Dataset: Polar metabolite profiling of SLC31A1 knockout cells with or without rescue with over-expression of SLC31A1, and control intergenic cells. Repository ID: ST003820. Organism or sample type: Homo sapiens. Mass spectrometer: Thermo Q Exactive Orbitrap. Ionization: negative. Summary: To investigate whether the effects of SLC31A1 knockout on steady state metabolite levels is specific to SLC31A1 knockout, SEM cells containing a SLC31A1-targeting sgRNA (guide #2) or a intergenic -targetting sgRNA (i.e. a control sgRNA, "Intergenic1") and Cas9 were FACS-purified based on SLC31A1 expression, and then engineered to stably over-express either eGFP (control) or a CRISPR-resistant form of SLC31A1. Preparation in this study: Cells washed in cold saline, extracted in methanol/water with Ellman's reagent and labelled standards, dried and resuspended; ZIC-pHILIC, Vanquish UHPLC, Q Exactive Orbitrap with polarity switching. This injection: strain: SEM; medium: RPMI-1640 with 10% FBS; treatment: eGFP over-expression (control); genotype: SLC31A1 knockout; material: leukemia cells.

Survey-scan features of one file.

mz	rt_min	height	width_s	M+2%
197.986	4.38	1.5e8	108	-
257.996	4.38	2.1e7	29	-
140.982	4.38	2.1e7	103	-
216.979	4.38	8.0e6	56	-
257.869	4.38	4.6e6	5	-
229.986	4.41	3.6e8	103	-
275.979	4.41	6.7e7	103	-
231.982	4.41	3.1e7	102	-
231.990	4.41	3.0e7	102	-
227.005	4.41	2.0e7	83	-
153.992	4.41	1.3e7	16	-
217.986	4.41	6.7e6	51	-
257.982	4.43	3.2e9	103	-
259.984	4.44	3.2e8	105	-
350.975	4.44	2.5e8	104	-
172.023	4.44	1.1e7	100	-
205.986	4.44	1.1e7	83	-
261.973	4.44	7.6e6	59	-
154.996	4.44	7.1e6	41	-
228.979	4.44	4.4e6	11	-
169.992	4.46	1.7e8	110	-
110.991	4.46	4.7e7	13	-
138.020	4.46	3.1e7	108	-
106.996	4.46	9.8e6	106	-
230.981	4.46	9.2e6	40	-
258.985	4.49	4.4e8	103	-
259.977	4.49	2.9e8	104	-
303.974	4.49	5.1e7	102	5
261.980	4.49	3.0e7	103	-
213.992	4.49	1.9e7	105	-
153.993	4.49	1.4e7	13	-
274.980	4.51	1.1e7	50	-
138.988	4.51	4.9e6	14	-
233.981	4.54	4.5e6	15	-
258.094	4.54	4.5e6	5	-
260.987	4.59	2.3e7	60	-
242.982	4.59	1.9e7	100	-
232.973	4.59	1.7e7	102	-
306.985	4.62	7.3e8	104	-
153.997	4.62	7.0e8	106	5
396.970	4.62	5.1e7	8	-
199.010	4.62	1.8e7	103	-
171.988	4.62	9.4e6	105	-
244.973	4.62	8.3e6	59	-
262.989	4.62	7.0e6	50	-
353.974	4.62	5.2e6	19	-
170.995	4.65	1.2e7	103	-
273.976	4.67	6.4e7	103	-
230.990	4.67	4.4e7	104	-
200.017	4.67	2.7e7	103	-
257.993	4.67	1.3e7	14	-
233.981	4.73	4.5e6	6	-
164.017	4.75	5.3e6	14	-
394.750	4.75	4.3e6	35	-
395.174	4.75	4.3e6	29	-
812.920	4.78	1.1e7	59	-
153.992	4.78	1.0e7	19	-
245.981	4.78	4.5e6	4	-
256.974	4.78	4.3e6	13	-
196.979	4.81	3.4e7	106	-
394.923	4.83	5.7e6	65	-
214.987	4.83	4.6e6	8	-
177.979	4.86	4.6e6	13	-
199.982	4.89	8.1e6	79	-
394.757	4.89	6.0e6	78	-
260.993	4.91	6.0e7	98	-
394.938	4.91	3.5e7	97	-
257.967	4.91	2.3e7	95	-
309.985	4.91	9.2e6	95	-
154.996	4.94	5.9e6	17	-
138.988	4.94	4.3e6	10	-
305.970	4.96	6.1e6	20	-
233.981	4.96	5.6e6	11	-
175.010	4.96	4.5e6	21	-
307.004	4.96	4.3e6	57	-
394.931	4.99	1.3e7	86	-
257.963	4.99	9.0e6	7	-
395.171	4.99	5.4e6	8	-
154.003	4.99	4.6e6	16	-
261.996	5.02	9.6e6	87	-
795.936	5.02	6.6e6	49	-
395.178	5.02	5.6e6	33	-
306.967	5.07	7.2e6	27	-
398.956	5.15	7.6e6	75	-
394.916	5.15	5.2e6	29	-
307.989	5.18	9.3e7	105	-
394.944	5.18	3.1e7	76	-
123.999	5.20	1.1e7	89	-
153.992	5.20	1.0e7	11	-
153.992	5.20	1.0e7	24	-
154.003	5.20	4.9e6	14	-
151.981	5.23	8.2e6	113	-
87.996	5.26	1.0e7	51	-
395.172	5.26	5.5e6	19	-
790.997	5.26	5.5e6	44	-
277.996	5.27	8.6e6	33	-
321.985	5.28	5.6e6	19	-
154.996	5.28	4.4e6	10	-
396.960	5.31	3.5e8	100	-
98.743	5.31	7.7e6	102	-
395.007	5.31	4.9e6	84	-
794.936	5.36	2.2e7	60	-
394.753	5.36	5.1e6	5	-
257.993	5.39	9.8e6	11	-
154.996	5.39	5.1e6	17	-
397.963	5.41	5.4e7	102	-
87.883	5.41	2.1e7	64	-
87.996	5.41	9.8e6	13	-
791.014	5.41	7.1e6	46	-
87.995	5.41	5.4e6	48	-
175.009	5.41	4.2e6	6	-
790.938	5.44	9.2e8	65	22
87.885	5.44	3.5e7	62	-
394.987	5.44	1.8e7	78	-
394.965	5.47	4.4e9	100	-
276.988	5.47	3.5e7	86	-
257.970	5.47	1.6e7	10	-
398.967	5.47	9.1e6	50	-
308.981	5.49	7.2e7	100	-
153.993	5.49	9.3e6	21	-
258.000	5.49	6.7e6	13	-
306.967	5.49	5.8e6	19	-
395.175	5.49	5.5e6	6	-
258.090	5.49	4.6e6	14	-
257.996	5.52	1.7e7	6	-
257.963	5.52	7.6e6	5	-
171.015	5.52	5.0e6	21	-
273.006	5.57	6.0e6	7	-
137.104	5.60	5.5e6	6	-
228.012	5.63	6.8e7	25	-
269.039	5.63	5.3e7	32	-
272.002	5.63	3.7e7	24	-
319.003	5.63	5.3e6	31	-
130.087	5.65	3.2e7	11	-
94.981	5.65	1.9e7	10	-
199.022	5.65	5.2e6	25	-
416.947	5.65	5.0e6	15	-
229.016	5.67	8.9e6	24	-
198.014	5.68	1.5e7	25	-
89.024	5.71	7.1e7	6	-
758.966	5.78	5.0e7	51	-
316.040	5.81	8.7e6	37	-
362.993	5.83	1.7e8	43	-
275.013	5.84	1.7e8	42	4
89.024	5.84	9.7e7	16	1
245.015	5.84	2.0e7	40	-
217.020	5.84	6.8e6	38	-
246.023	5.84	6.4e6	40	-
130.087	6.00	3.8e7	27	-
760.964	6.00	8.6e6	51	-
726.994	6.08	4.1e7	30	13
128.035	6.15	7.7e6	8	-
128.035	6.29	1.3e7	8	-
186.045	6.29	8.6e6	29	-
89.024	6.31	9.0e7	22	-
187.042	6.31	3.8e7	30	1
89.024	6.47	5.4e7	11	-
194.906	6.84	4.6e6	29	-
364.991	6.98	7.9e8	6	8
128.035	6.98	2.8e8	10	1
464.916	6.98	1.6e7	7	10
165.997	6.98	1.3e7	8	-
730.990	6.98	7.2e6	6	22
120.999	6.98	5.3e6	5	-
227.961	6.98	5.2e6	6	-
89.024	6.98	5.1e6	8	-
752.972	6.98	4.7e6	6	-
389.012	6.98	4.2e6	5	-
321.001	7.00	2.0e7	7	11
153.997	7.00	7.1e7	30	-
146.046	7.00	2.8e7	8	-
147.030	7.00	6.8e6	8	-
191.020	7.00	5.5e6	6	-
141.031	7.00	4.8e6	8	-
274.000	7.03	2.5e7	6	10
593.960	7.03	1.1e7	8	9
230.010	7.03	8.6e6	6	9
123.999	7.03	6.5e6	11	-
161.009	7.03	5.4e6	5	-
75.009	7.06	1.8e7	5	-
75.009	7.11	6.4e7	5	1
159.011	7.11	4.2e7	8	-
158.014	7.11	9.9e6	8	20
157.025	7.11	7.7e6	11	-
113.036	7.11	5.2e6	11	-
245.011	7.14	1.7e7	7	2
244.015	7.14	4.7e6	7	-
330.015	7.16	1.1e7	8	-
161.009	7.16	8.3e7	8	1
331.012	7.16	4.9e7	7	-
99.009	7.16	4.7e7	11	-
116.072	7.16	1.7e7	13	-
103.004	7.16	8.3e6	6	-
122.086	7.16	8.0e6	14	-
323.026	7.16	7.9e6	8	3
114.056	7.19	5.9e6	5	-
126.905	7.22	6.6e6	11	-
305.032	7.22	4.3e6	12	-
94.981	7.30	2.9e7	16	-
153.997	7.32	4.9e7	6	-
103.004	7.35	1.1e7	13	-
171.041	7.35	1.1e7	13	-
152.996	7.35	7.9e6	13	-
94.981	7.37	3.3e7	10	-
333.019	7.37	2.4e7	15	5
289.029	7.37	1.1e7	15	5
242.028	7.37	5.5e6	13	2
257.982	7.40	8.4e7	3	15
114.056	7.40	6.4e7	16	1
364.991	7.40	2.7e7	3	7
790.938	7.40	2.3e7	6	21
331.012	7.40	2.2e7	5	-
128.035	7.40	1.3e7	5	-
362.993	7.40	1.2e7	3	-
275.013	7.40	1.2e7	3	5
138.986	7.40	9.7e6	6	-
426.938	7.40	8.1e6	30	-
229.986	7.40	7.9e6	3	9
350.975	7.40	6.4e6	3	-
330.015	7.40	5.8e6	3	-
259.027	7.40	5.1e6	4	-
494.891	7.42	1.5e7	25	-
297.912	7.43	4.6e6	17	-
194.906	7.53	7.9e6	14	-
94.981	7.56	3.4e7	6	-
153.997	7.59	4.8e7	32	-
249.042	7.59	4.8e6	7	-
105.019	7.61	1.8e8	6	-
180.067	7.61	1.2e7	14	-
190.094	7.61	7.1e6	16	-
219.032	7.69	2.6e8	18	2
105.019	7.69	2.4e8	14	1
218.035	7.69	6.7e7	16	-
253.002	7.69	4.2e6	15	-
103.004	7.90	5.4e6	5	-
130.015	7.98	5.0e6	18	-
190.036	7.98	4.8e6	33	-
94.981	8.01	3.8e7	54	-
194.906	8.01	1.2e7	22	-
135.030	8.06	1.7e7	11	-
133.014	8.09	2.6e7	10	-
163.025	8.12	6.8e6	5	-
494.891	8.14	1.6e7	35	-
163.025	8.22	3.9e7	8	-
135.030	8.33	6.0e7	8	-
163.025	8.33	4.7e7	6	-
165.040	8.33	2.0e7	6	-
305.032	8.33	1.1e7	15	-
133.014	8.38	5.9e7	27	-
201.052	8.38	2.7e7	13	1
345.075	8.38	5.1e6	8	3
245.043	8.43	1.9e7	10	2
165.040	8.44	1.3e8	6	-
135.895	8.46	1.2e7	8	-
339.074	8.46	1.0e7	11	-
309.063	8.49	1.0e8	14	-
166.044	8.49	7.1e6	17	-
308.067	8.51	2.4e7	14	-
135.030	8.52	6.3e8	14	1
316.991	8.52	5.3e6	10	-
75.009	8.52	4.6e6	16	-
132.900	8.54	8.3e6	29	-
134.895	8.57	1.7e8	27	-
136.892	8.57	5.8e7	17	-
279.053	8.59	4.8e8	11	2
278.057	8.59	1.2e8	11	-
337.059	8.59	3.8e7	16	-
336.062	8.59	9.7e6	15	-
310.067	8.59	9.6e6	14	-
394.965	8.59	8.3e8	5	8
307.048	8.59	3.2e8	10	2
335.043	8.59	1.1e8	6	2
153.997	8.59	7.7e7	11	-
306.052	8.59	7.6e7	10	-
306.986	8.59	7.3e7	4	8
790.938	8.59	3.8e7	5	23
249.042	8.59	3.1e7	3	-
334.047	8.59	2.6e7	6	-
135.895	8.59	2.0e7	16	-
362.994	8.59	1.2e7	3	-
248.046	8.59	7.9e6	3	-
275.014	8.59	7.5e6	3	-
333.027	8.59	7.3e6	3	-
257.982	8.59	6.9e6	3	-
263.058	8.59	6.0e6	8	-
260.992	8.59	5.3e6	4	-
259.984	8.59	4.6e6	3	-
277.037	8.62	1.2e8	5	3
305.032	8.62	4.3e7	5	4
276.041	8.62	3.0e7	5	38
304.036	8.62	9.4e6	5	-
233.047	8.62	7.4e6	6	-
295.048	8.62	6.7e6	6	-
323.043	8.62	5.0e6	6	-
163.025	8.65	2.0e8	14	1
133.014	8.65	1.3e8	10	1
103.004	8.65	9.3e7	14	1
269.014	8.65	7.0e6	8	-
129.019	8.65	5.2e6	5	-
275.022	8.65	4.7e6	7	-
320.998	8.67	7.2e6	7	12
238.007	8.67	5.9e6	7	-
239.004	8.67	2.5e7	7	3
96.970	8.67	2.2e7	24	-
266.999	8.67	1.8e7	8	4
316.981	8.67	6.1e6	6	-
344.976	8.67	5.6e6	10	9
314.965	8.67	4.8e6	10	-
236.988	8.69	1.5e7	12	-
182.009	8.70	9.5e6	22	-
194.906	8.70	5.6e6	17	-
101.024	8.70	4.4e6	13	-
235.992	8.70	4.2e6	10	-
190.036	8.73	8.5e6	13	-
130.889	8.73	5.8e6	13	-
128.892	8.73	5.1e6	13	-
145.014	8.75	4.6e7	13	1
92.928	8.75	6.2e6	19	-
198.954	8.78	7.9e6	14	-
286.912	8.80	1.0e7	11	-
232.925	8.80	7.8e6	11	-
288.909	8.80	4.4e6	11	-
87.009	8.81	1.7e7	5	-
229.976	8.81	5.8e6	21	-
94.925	8.81	5.0e6	17	-
85.030	8.81	4.8e6	13	-
99.926	8.81	4.5e6	19	-
129.019	8.83	7.3e7	11	1
136.892	8.83	4.2e7	6	-
308.099	8.83	3.3e7	10	2
208.935	8.83	2.9e7	14	-
210.932	8.83	1.1e7	14	-
162.842	8.83	6.5e6	13	-
165.040	8.86	7.6e7	6	-
161.009	8.86	3.9e7	6	-
154.062	8.86	3.3e7	8	-
215.033	8.86	3.0e7	13	32
191.020	8.86	2.7e7	11	-
118.051	8.86	2.6e7	8	-
163.073	8.86	2.1e7	8	-
130.051	8.86	9.0e6	8	-
164.840	8.86	6.3e6	10	-
123.061	8.86	5.9e6	6	-
331.072	8.89	1.7e8	7	4
87.009	8.89	1.1e8	6	-
99.009	8.89	1.7e7	8	-
272.089	8.89	1.6e7	6	-
231.062	8.89	1.2e7	6	-
89.024	8.89	1.1e7	6	-
292.072	8.89	9.3e6	13	-
334.076	8.89	8.9e6	7	-
242.080	8.89	8.0e6	13	-
71.014	8.89	7.8e6	8	-
115.004	8.89	4.8e6	24	-
269.014	8.90	1.6e7	6	5
268.018	8.90	4.4e6	6	-
165.040	8.91	4.2e8	10	1
161.009	8.91	8.0e7	6	1
153.997	8.91	5.6e7	21	-
168.012	8.91	4.2e7	10	5
195.051	8.91	3.4e7	10	-
362.993	8.91	7.6e6	3	-
117.019	8.91	7.5e6	10	-
191.037	8.91	5.8e6	16	-
275.013	8.91	5.0e6	3	-
351.038	8.91	4.8e6	5	16
333.027	8.91	4.7e6	6	-
279.053	8.91	4.6e6	4	-
255.992	8.93	2.0e7	8	4
307.048	8.93	1.1e7	5	-
134.895	8.94	2.0e8	10	-
87.009	8.94	7.3e7	6	-
136.892	8.94	6.9e7	10	-
353.053	8.94	3.8e7	12	2
335.043	8.94	2.7e7	11	2
135.895	8.94	2.3e7	8	34
365.053	8.94	2.3e7	5	3
96.970	8.94	2.2e7	10	-
337.059	8.94	1.9e7	5	-
309.064	8.94	1.5e7	5	3
98.967	8.94	9.1e6	13	-
352.057	8.94	8.9e6	11	-
265.037	8.94	8.3e6	5	2
364.057	8.94	6.6e6	5	-
334.047	8.94	6.4e6	10	-
336.062	8.94	5.4e6	5	-
179.020	8.94	5.2e6	11	-
212.002	8.94	5.1e6	11	-
369.085	8.97	1.6e7	10	3
368.088	8.97	4.5e6	10	-
339.074	9.02	2.3e8	10	2
338.078	9.02	5.5e7	10	-
88.040	9.02	7.4e6	6	-
94.981	9.12	3.4e7	16	-
116.929	9.15	4.2e6	11	-
346.056	9.20	6.9e6	12	-
153.997	9.23	4.0e7	10	-
494.891	9.26	1.0e7	12	10
257.982	9.26	4.3e6	3	7
540.055	9.28	4.9e6	14	5
